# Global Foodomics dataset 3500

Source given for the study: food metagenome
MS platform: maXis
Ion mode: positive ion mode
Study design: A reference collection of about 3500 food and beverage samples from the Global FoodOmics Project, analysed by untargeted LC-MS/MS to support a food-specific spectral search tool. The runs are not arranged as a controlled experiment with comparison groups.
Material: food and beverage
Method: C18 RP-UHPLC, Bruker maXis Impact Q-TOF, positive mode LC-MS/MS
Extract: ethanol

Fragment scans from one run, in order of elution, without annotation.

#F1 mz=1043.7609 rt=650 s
89.0607; 3
133.0863; 15
175.1477; 2
177.1116; 7
195.1207; 3
221.1350; 2
239.1496; 4
245.2263; 11
263.2367; 18
264.2415; 3
283.1743; 4
289.2494; 3
307.2631; 100
308.2667; 22
309.2753; 6
311.2968; 4
351.2882; 2
592.3762; 3
592.8825; 3
701.3917; 2
877.4981; 7
878.5013; 4

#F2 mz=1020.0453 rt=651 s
89.0609; 6
133.0859; 13
149.1336; 3
166.0915; 3
177.1118; 9
195.1214; 6
239.1491; 6
245.2274; 10
263.2365; 19
264.2397; 3
283.1748; 4
307.2634; 100
308.2681; 22
309.2765; 7
311.2946; 7
351.2916; 3
570.3677; 3
833.4709; 11
834.4773; 4
877.4960; 3
1017.2281; 3
1020.0381; 17

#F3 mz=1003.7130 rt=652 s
89.0615; 4
133.0865; 13
149.1322; 3
165.1645; 2
177.1128; 9
195.1238; 6
239.1497; 7
245.2274; 11
246.2314; 2
263.2373; 17
264.2399; 3
283.1765; 6
307.2633; 100
308.2669; 21
309.2726; 6
327.1999; 2
351.2922; 3
541.3716; 2
585.3972; 2
789.4407; 4
790.4489; 3
1001.7184; 39

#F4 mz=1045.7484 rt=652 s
89.0606; 4
133.0861; 12
166.0907; 3
177.1124; 5
188.1048; 3
195.1225; 3
239.1508; 4
245.2265; 9
263.2366; 19
264.2407; 4
283.1761; 3
307.2636; 100
308.2673; 24
309.2749; 5
311.2934; 4
351.2928; 3
592.3799; 3
877.4989; 8
878.4976; 3
1043.3856; 3
1043.7203; 4
1045.7444; 22

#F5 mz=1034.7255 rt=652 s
89.0602; 5
109.1026; 2
123.1166; 3
133.0871; 13
149.1328; 2
151.0989; 2
177.1124; 6
195.1227; 5
239.1492; 4
245.2260; 8
246.2328; 2
263.2365; 14
264.2400; 4
283.1758; 5
289.2518; 3
307.2633; 100
308.2663; 20
309.2780; 8
311.2937; 2
351.2902; 2
877.5059; 2
1034.7155; 10

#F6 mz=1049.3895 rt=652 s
89.0614; 4
133.0870; 13
177.1127; 7
195.1223; 4
221.1392; 3
239.1514; 5
245.2266; 9
263.2379; 19
264.2406; 3
283.1749; 4
307.2632; 100
308.2669; 22
309.2733; 6
311.2928; 4
327.2005; 3
351.2907; 4
1045.7439; 36
1046.2484; 45
1046.7493; 36
1047.2502; 22
1047.7570; 14
1049.3877; 12

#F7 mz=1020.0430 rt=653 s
89.0610; 5
109.1024; 3
133.0865; 15
166.0891; 3
177.1115; 8
195.1235; 5
239.1496; 5
245.2280; 10
263.2377; 22
264.2415; 3
283.1764; 3
289.2522; 4
307.2639; 100
308.2665; 21
309.2756; 6
311.2921; 5
325.2739; 2
351.2893; 3
570.3680; 4
833.4728; 11
834.4747; 3
1020.0384; 15

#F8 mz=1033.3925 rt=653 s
89.0620; 5
109.1019; 3
133.0860; 16
147.1197; 2
177.1122; 8
195.1246; 4
221.1357; 2
239.1490; 4
245.2277; 8
263.2380; 14
264.2432; 3
283.1755; 5
307.2640; 100
308.2668; 26
309.2765; 7
311.2930; 3
325.2753; 2
327.2014; 3
333.2746; 2
351.2892; 3
877.4987; 3
1029.7184; 3

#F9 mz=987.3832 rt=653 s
89.0609; 6
133.0872; 15
177.1128; 6
195.1228; 5
239.1490; 7
245.2269; 9
263.2370; 13
264.2412; 3
283.1764; 5
289.2526; 3
307.2638; 100
308.2669; 22
309.2736; 4
327.1984; 3
351.2904; 4
585.3986; 3
629.4225; 3
821.6108; 5
865.6382; 4
882.5325; 4
883.0366; 3
883.5388; 3

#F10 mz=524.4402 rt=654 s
165.0909; 39
191.1391; 30
381.3328; 6
522.4995; 4
522.5978; 100

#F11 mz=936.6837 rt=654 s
89.0605; 3
121.1002; 3
133.0866; 11
135.1173; 2
149.1307; 2
165.1641; 2
177.1129; 5
195.1218; 5
239.1504; 4
245.2261; 7
263.2383; 13
264.2424; 2
283.1731; 2
307.2632; 100
308.2663; 23
309.2734; 6
311.2894; 3
327.1966; 2
525.2868; 2
613.3465; 2
932.6529; 3
936.6822; 25

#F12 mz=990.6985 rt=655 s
89.0611; 5
109.1024; 2
133.0865; 16
161.1309; 2
177.1132; 6
195.1237; 7
239.1480; 7
245.2275; 8
263.2369; 16
264.2404; 4
283.1756; 6
307.2633; 100
308.2664; 24
309.2747; 4
327.2041; 3
351.2880; 3
585.4005; 3
629.4232; 3
789.4476; 4
821.6078; 4
865.6356; 3
990.6880; 26
